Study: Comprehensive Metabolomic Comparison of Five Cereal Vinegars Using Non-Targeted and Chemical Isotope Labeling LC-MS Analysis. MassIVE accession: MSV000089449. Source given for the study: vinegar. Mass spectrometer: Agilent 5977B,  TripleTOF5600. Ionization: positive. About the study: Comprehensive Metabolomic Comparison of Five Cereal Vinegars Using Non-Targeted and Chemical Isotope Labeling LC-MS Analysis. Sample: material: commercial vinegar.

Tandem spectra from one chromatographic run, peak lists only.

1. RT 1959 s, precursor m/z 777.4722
- ++++ (50-100%): 656.382, 777.482
- +++ (15-50%): 760.473
- ++ (4-15%): 105.067, 175.099, 656.360
- + (0-4%): 226.135

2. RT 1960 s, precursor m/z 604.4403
- ++++ (50-100%): 604.442
- +++ (15-50%): 587.427
- ++ (4-15%): 121.065, 447.245, 602.531
- + (0-4%): 93.073, 177.105, 227.128

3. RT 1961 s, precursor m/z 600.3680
- ++++ (50-100%): 271.151, 375.207, 479.297
- +++ (15-50%): 89.058, 105.067, 177.113, 311.291, 415.247, 415.277, 479.261, 583.401, 583.438
- ++ (4-15%): 121.065, 583.323

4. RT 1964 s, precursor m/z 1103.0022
- ++++ (50-100%): 1102.995
- ++ (4-15%): 155.068, 156.071, 241.111, 259.120, 327.143, 345.155, 414.182, 431.194, 449.194, 1094.513
- + (0-4%): 242.115, 413.187, 517.212

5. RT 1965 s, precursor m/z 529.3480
- ++++ (50-100%): 397.254, 397.276, 511.346, 529.349
- +++ (15-50%): 413.255, 439.278
- ++ (4-15%): 221.116, 256.250, 439.306

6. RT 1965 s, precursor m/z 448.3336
- ++++ (50-100%): 149.024, 259.160, 273.106, 285.240
- +++ (15-50%): 89.059, 129.019, 138.998, 185.077, 203.093, 342.030
- ++ (4-15%): 177.110, 217.029, 340.211, 344.007

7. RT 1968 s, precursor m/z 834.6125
- ++++ (50-100%): 834.623
- +++ (15-50%): 635.370
- ++ (4-15%): 133.083

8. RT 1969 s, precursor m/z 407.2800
- ++++ (50-100%): 149.023
- +++ (15-50%): 361.320, 361.340
- ++ (4-15%): 69.074, 71.088

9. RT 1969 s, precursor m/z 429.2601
- ++++ (50-100%): 338.342, 429.266
- ++ (4-15%): 147.066, 301.119, 317.143, 371.172
- + (0-4%): 321.313

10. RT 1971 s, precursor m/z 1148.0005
- ++++ (50-100%): 1148.017
- +++ (15-50%): 345.156, 625.232
- ++ (4-15%): 69.038, 155.070, 241.111, 345.141

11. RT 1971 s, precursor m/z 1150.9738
- ++++ (50-100%): 1150.970
- ++ (4-15%): 711.263
- + (0-4%): 367.136, 539.178

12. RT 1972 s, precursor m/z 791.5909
- ++++ (50-100%): 89.061, 133.082, 591.355, 592.349
- +++ (15-50%): 134.094
